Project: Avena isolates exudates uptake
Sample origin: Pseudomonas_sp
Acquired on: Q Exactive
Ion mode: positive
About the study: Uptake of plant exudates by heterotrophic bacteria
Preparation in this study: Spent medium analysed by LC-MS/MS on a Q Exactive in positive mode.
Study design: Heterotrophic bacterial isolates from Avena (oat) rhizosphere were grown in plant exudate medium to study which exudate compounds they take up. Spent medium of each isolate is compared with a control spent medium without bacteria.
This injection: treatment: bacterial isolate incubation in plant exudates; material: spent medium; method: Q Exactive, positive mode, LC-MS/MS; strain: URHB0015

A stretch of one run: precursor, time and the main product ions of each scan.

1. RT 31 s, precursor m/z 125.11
strong (>30%): 125.108
medium (5-30%): 111.021 96.969

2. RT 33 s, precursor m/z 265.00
strong (>30%): 241.988 223.977
medium (5-30%): 256.003

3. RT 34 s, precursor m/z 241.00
strong (>30%): 241.004
medium (5-30%): 213.993 232.004 223.977
weak (<5%): 102.012 194.208 143.846 58.007 85.910

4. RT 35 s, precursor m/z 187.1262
strong (>30%): 88.022 187.127
medium (5-30%): 83.086

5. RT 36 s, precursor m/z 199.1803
strong (>30%): 74.097 199.181
medium (5-30%): 100.076 69.071 111.118

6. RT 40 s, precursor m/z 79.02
strong (>30%): 79.022 63.999
medium (5-30%): 61.012

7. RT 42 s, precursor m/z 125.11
strong (>30%): 125.108
medium (5-30%): 111.021
weak (<5%): 96.965

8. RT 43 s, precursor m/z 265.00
strong (>30%): 241.988 265.004 223.978
medium (5-30%): 256.004

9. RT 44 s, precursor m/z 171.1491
strong (>30%): 171.150 89.072 72.045
medium (5-30%): 83.086

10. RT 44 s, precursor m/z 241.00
strong (>30%): 213.993 232.003 223.977
medium (5-30%): 137.129 163.200 52.955

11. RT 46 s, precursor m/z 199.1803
strong (>30%): 74.097 199.181 100.076
medium (5-30%): 111.117 69.071

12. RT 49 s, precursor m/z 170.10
strong (>30%): 89.072 170.097 72.045
medium (5-30%): 83.087

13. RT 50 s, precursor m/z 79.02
strong (>30%): 79.022 63.999
medium (5-30%): 61.012
weak (<5%): 62.019

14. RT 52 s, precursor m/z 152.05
strong (>30%): 152.048
medium (5-30%): 59.074 58.066
weak (<5%): 116.979 108.923

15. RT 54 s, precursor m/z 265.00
strong (>30%): 241.988 223.977
medium (5-30%): 256.004

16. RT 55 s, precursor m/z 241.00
strong (>30%): 213.993 232.004 223.977
medium (5-30%): 233.038 93.049 65.944

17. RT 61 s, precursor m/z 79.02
strong (>30%): 79.022 63.999
medium (5-30%): 61.012

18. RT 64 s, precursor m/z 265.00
strong (>30%): 241.988 265.004 223.978
medium (5-30%): 256.004

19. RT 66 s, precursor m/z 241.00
strong (>30%): 241.004
medium (5-30%): 213.993 232.004 223.977
weak (<5%): 163.053 78.926 78.952 63.969

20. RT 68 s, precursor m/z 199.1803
strong (>30%): 74.097 199.181 100.077
medium (5-30%): 111.118 69.071

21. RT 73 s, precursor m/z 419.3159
strong (>30%): 71.087 149.024 85.102 57.071 107.050
medium (5-30%): 149.060 127.149

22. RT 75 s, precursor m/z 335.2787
strong (>30%): 89.061 85.102 71.087 133.086 195.123 57.071
medium (5-30%): 335.280 177.113 107.071 83.086 151.097 99.118

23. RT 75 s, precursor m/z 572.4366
strong (>30%): 89.061 133.086 85.102 71.087
medium (5-30%): 57.071 177.113 572.439 83.086 117.092 73.066 87.045 99.118 141.164

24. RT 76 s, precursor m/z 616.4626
strong (>30%): 89.061 133.086 85.102 71.087
medium (5-30%): 57.071 177.113 616.465 117.092 83.086 87.045 73.066
weak (<5%): 99.118 141.164

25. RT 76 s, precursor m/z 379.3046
strong (>30%): 89.061 133.086 85.102 71.087
medium (5-30%): 57.071 239.150 177.113 379.307 83.086
weak (<5%): 99.118 151.097 141.164

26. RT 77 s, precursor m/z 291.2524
strong (>30%): 89.061 71.087 85.102 151.097 57.071
medium (5-30%): 133.086 99.118 107.071
weak (<5%): 83.087

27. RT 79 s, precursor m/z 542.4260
strong (>30%): 89.061 133.086 85.102 199.170 57.071
medium (5-30%): 71.087 177.113 542.431 103.040 87.045 117.092 99.117 73.066 83.086

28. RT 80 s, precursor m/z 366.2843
strong (>30%): 163.097 103.040 85.102 71.087 209.103 89.061 147.102 57.071 87.045 59.050 103.076 349.258 191.092
medium (5-30%): 133.086

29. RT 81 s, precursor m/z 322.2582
strong (>30%): 103.076 103.040 165.076 119.071 71.087 85.102 147.066 57.071 87.045 89.061
medium (5-30%): 305.233 107.071 83.086 121.086

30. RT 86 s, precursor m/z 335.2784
strong (>30%): 89.061 85.102 71.086 195.123 133.086 57.071
medium (5-30%): 335.280 177.113 107.071 151.097 83.086
weak (<5%): 99.118

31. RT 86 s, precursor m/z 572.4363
strong (>30%): 89.061 133.086 85.102 71.086
medium (5-30%): 57.071 177.112 572.437 117.092 73.066 87.045 83.086 141.164 99.118
weak (<5%): 555.408

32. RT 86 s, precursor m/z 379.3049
strong (>30%): 89.061 133.086 85.102 71.086
medium (5-30%): 57.071 239.149 379.306 177.113 83.086
weak (<5%): 99.118 151.097

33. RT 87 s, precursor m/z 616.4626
strong (>30%): 89.061 133.086 85.102 71.087
medium (5-30%): 57.071 177.113 87.045 117.092 616.462 73.066 83.086
weak (<5%): 141.164 99.118

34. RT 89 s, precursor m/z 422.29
strong (>30%): 89.061 133.086
medium (5-30%): 71.087 85.102 369.243 177.113 87.045 422.290 207.138 83.087 387.253 283.175 117.055 351.233

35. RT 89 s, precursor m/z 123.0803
strong (>30%): 123.081 81.071
medium (5-30%): 95.086 67.055 79.055
weak (<5%): 95.050 93.071 55.055 57.071

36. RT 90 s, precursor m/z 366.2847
strong (>30%): 103.040 163.097 85.102 209.103 71.087 147.102 57.071 87.045 349.259 59.050
medium (5-30%): 103.076 89.061 191.092 83.086

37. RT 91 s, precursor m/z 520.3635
strong (>30%): 191.144 467.318 520.366 503.339 89.061 203.144 133.086 231.139 119.086 485.328 449.307 219.176 185.133 159.117

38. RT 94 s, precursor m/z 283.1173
strong (>30%): 119.050 89.061
medium (5-30%): 133.086 69.035
weak (<5%): 177.112

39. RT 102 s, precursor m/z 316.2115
strong (>30%): 102.092 316.212
medium (5-30%): 216.123 123.117 176.092

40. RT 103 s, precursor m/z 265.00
strong (>30%): 241.988 223.978
medium (5-30%): 256.003

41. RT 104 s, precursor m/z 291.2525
strong (>30%): 89.061 85.102 151.097 71.087 57.071
medium (5-30%): 133.086

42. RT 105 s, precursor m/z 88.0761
strong (>30%): 88.077 72.045
medium (5-30%): 70.066

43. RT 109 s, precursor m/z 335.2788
strong (>30%): 89.061 85.102 71.087 195.123 133.086 57.071
medium (5-30%): 335.279 107.071 177.113 83.086 151.097
weak (<5%): 99.117

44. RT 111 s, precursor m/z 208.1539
strong (>30%): 208.155
medium (5-30%): 146.118 70.066 150.113 88.077 132.102
weak (<5%): 59.050 74.061 103.039 96.082 178.187 125.043 114.091

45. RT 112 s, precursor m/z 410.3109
strong (>30%): 103.040 103.076 85.102 89.061 71.087 57.071 133.086
medium (5-30%): 59.050 121.086 207.123 393.286 253.129 83.086 147.066

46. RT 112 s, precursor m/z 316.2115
strong (>30%): 102.092 316.213
medium (5-30%): 123.117 62.061

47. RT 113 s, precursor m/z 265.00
strong (>30%): 241.988 223.978
medium (5-30%): 256.003

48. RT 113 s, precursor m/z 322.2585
strong (>30%): 103.040 103.076 165.076 119.071 85.102 147.066 71.087 87.045 57.071
medium (5-30%): 107.071 305.233 89.060 83.086 121.087

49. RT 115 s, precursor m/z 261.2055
strong (>30%): 103.040 71.087 85.102 57.071 121.050
medium (5-30%): 75.045 99.118
weak (<5%): 86.105

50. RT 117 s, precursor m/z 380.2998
strong (>30%): 103.040 209.102 163.097 85.102 71.087 57.071 199.170 89.061 363.276 147.102 59.050 87.045 191.092 103.076

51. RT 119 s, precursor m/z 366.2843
strong (>30%): 103.040 163.097 85.102 71.087 209.103 87.045 147.102 57.071 103.076 59.050 349.260
medium (5-30%): 89.061 191.092 165.113

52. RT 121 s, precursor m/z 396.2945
strong (>30%): 89.061 103.040 133.086 71.086 103.076 85.102 57.071
medium (5-30%): 379.311 59.050 379.266 239.149 121.086 207.123 147.102

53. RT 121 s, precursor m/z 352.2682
strong (>30%): 71.087 163.097 103.040 85.102 89.061 57.071 209.103 147.102 195.124 87.045 59.050 335.243 133.086
medium (5-30%): 103.076

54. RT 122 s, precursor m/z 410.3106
strong (>30%): 103.040 103.076 71.087 85.102
medium (5-30%): 393.285 57.071 89.061 133.086 253.129 59.050 207.123 121.086 147.066 87.045

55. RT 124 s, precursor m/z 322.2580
strong (>30%): 103.076 103.040 165.076 71.086 85.102 119.071 147.065 57.071 87.045 107.071
medium (5-30%): 121.086 305.233 83.086 89.061

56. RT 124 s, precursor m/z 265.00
strong (>30%): 241.988 265.004 223.977 256.004

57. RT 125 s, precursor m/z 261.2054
strong (>30%): 87.045 103.040 85.102 71.086 57.071 59.050 127.076 121.050
medium (5-30%): 117.091 149.023 69.034 123.118 141.127
weak (<5%): 57.035

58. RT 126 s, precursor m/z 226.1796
strong (>30%): 226.181 180.175 163.149
medium (5-30%): 95.086 81.071 83.086 107.086 97.102 181.159 121.102 198.185 173.133 109.102
weak (<5%): 67.055

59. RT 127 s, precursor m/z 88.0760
strong (>30%): 88.076 72.045
medium (5-30%): 70.066

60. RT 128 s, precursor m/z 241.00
strong (>30%): 241.004
medium (5-30%): 232.004 213.993
weak (<5%): 223.977 113.060 55.067 88.019 120.900 121.102 67.064 61.027 73.030

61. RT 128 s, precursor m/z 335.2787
strong (>30%): 89.060 71.087 195.123 85.102 133.086 57.071
medium (5-30%): 335.279 103.040 87.045 83.086
weak (<5%): 177.114 59.050

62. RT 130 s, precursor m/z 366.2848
strong (>30%): 103.040 163.097 209.102 147.102 85.102 71.086 57.071 349.259 59.050 87.045
medium (5-30%): 103.076 89.061 191.092 83.086

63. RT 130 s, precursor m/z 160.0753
strong (>30%): 160.076
weak (<5%): 118.066 119.086 132.081 100.112 57.944

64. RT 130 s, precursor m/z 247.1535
strong (>30%): 87.045 127.076
medium (5-30%): 131.071 59.050 69.035 103.076 85.066 189.113
weak (<5%): 247.154 215.046 127.039

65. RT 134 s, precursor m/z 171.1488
strong (>30%): 171.149 89.072 72.045
medium (5-30%): 83.086 114.092

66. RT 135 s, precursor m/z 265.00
strong (>30%): 241.988 265.004
medium (5-30%): 223.977 256.003

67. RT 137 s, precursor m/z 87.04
strong (>30%): 70.066

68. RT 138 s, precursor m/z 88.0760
strong (>30%): 88.076
medium (5-30%): 70.066 72.045

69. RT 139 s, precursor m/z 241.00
strong (>30%): 241.004
medium (5-30%): 213.993 232.004 223.977
weak (<5%): 199.094 132.925 63.928

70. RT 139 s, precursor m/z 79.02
strong (>30%): 79.022 63.999
medium (5-30%): 61.012 62.020

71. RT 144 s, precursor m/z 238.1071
strong (>30%): 238.108
medium (5-30%): 121.065 72.045 60.045 175.075
weak (<5%): 89.061 88.040 221.154 149.060 136.076 101.115 117.115 130.049 50.006

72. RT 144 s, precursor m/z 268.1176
strong (>30%): 268.119
medium (5-30%): 151.076 72.045 60.045 119.050
weak (<5%): 130.050 179.071 98.985 87.045 205.088 250.107 88.040 166.087 113.060

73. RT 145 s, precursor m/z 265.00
strong (>30%): 241.988 265.004 223.978
medium (5-30%): 256.004

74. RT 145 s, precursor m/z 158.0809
strong (>30%): 126.056 158.082
medium (5-30%): 114.056 86.097 98.061

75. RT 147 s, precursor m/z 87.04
strong (>30%): 70.066

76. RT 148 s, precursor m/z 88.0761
strong (>30%): 88.077 72.045
medium (5-30%): 70.066
weak (<5%): 58.030

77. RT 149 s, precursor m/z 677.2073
strong (>30%): 111.045 83.050 171.066
medium (5-30%): 285.077 447.128 231.087 327.087 297.077
weak (<5%): 129.055

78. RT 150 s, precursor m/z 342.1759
strong (>30%): 117.055 103.040
medium (5-30%): 103.076 59.050 161.081
weak (<5%): 325.153 267.144

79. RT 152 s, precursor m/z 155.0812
strong (>30%): 155.082 58.066
medium (5-30%): 138.079 126.056 96.045 113.072 137.071 95.061 86.061 136.076 95.050
weak (<5%): 123.044 123.056 83.050

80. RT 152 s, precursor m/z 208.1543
strong (>30%): 208.155
medium (5-30%): 146.118 70.066 150.113 88.077
weak (<5%): 132.102 96.081 74.061 59.050 114.092

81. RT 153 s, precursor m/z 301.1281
strong (>30%): 119.050
medium (5-30%): 69.034 129.055 147.065 111.045 165.076
weak (<5%): 85.029 120.053

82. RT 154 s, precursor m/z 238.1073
strong (>30%): 238.108
medium (5-30%): 72.045 121.065 60.045 136.076
weak (<5%): 103.040 175.076 88.040 192.102 220.096 179.071 149.060 174.092 102.056

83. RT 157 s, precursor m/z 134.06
strong (>30%): 134.061 106.066
medium (5-30%): 91.055 79.055 105.070
weak (<5%): 116.050 74.061 106.087 93.071 111.020 120.923 70.066 107.049

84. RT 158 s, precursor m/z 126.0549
strong (>30%): 108.045 126.056
medium (5-30%): 95.061 81.034 84.045

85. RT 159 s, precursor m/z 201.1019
strong (>30%): 201.103
medium (5-30%): 184.100 137.071 116.050 130.066 118.066
weak (<5%): 102.092 69.046 145.076 129.069 74.108 74.097

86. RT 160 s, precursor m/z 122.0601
strong (>30%): 94.066 122.061
medium (5-30%): 95.050
weak (<5%): 67.055

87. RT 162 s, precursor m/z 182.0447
strong (>30%): 182.046 164.035
medium (5-30%): 154.050 136.039 108.045 110.061 95.050 100.051 95.014
weak (<5%): 67.055 163.050 71.050 69.940 138.177

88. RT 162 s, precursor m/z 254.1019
strong (>30%): 254.103
medium (5-30%): 60.046 72.045 117.055 152.071 98.985 103.039 137.060
weak (<5%): 191.070 236.093 116.958 165.055 88.040 109.065

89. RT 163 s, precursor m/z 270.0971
strong (>30%): 270.098
medium (5-30%): 60.045 238.139 252.087 207.120 204.066
weak (<5%): 234.079 182.818 111.044 127.039 166.050

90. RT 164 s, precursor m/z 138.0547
strong (>30%): 138.056 110.061 111.045
medium (5-30%): 82.066 120.045 65.039 81.071 67.055 83.086
weak (<5%): 93.035 69.035 127.050 93.071 95.904

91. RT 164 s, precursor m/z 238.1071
strong (>30%): 72.045 238.108
medium (5-30%): 107.050 102.056 220.097 149.060 190.087 86.061
weak (<5%): 74.061 60.045
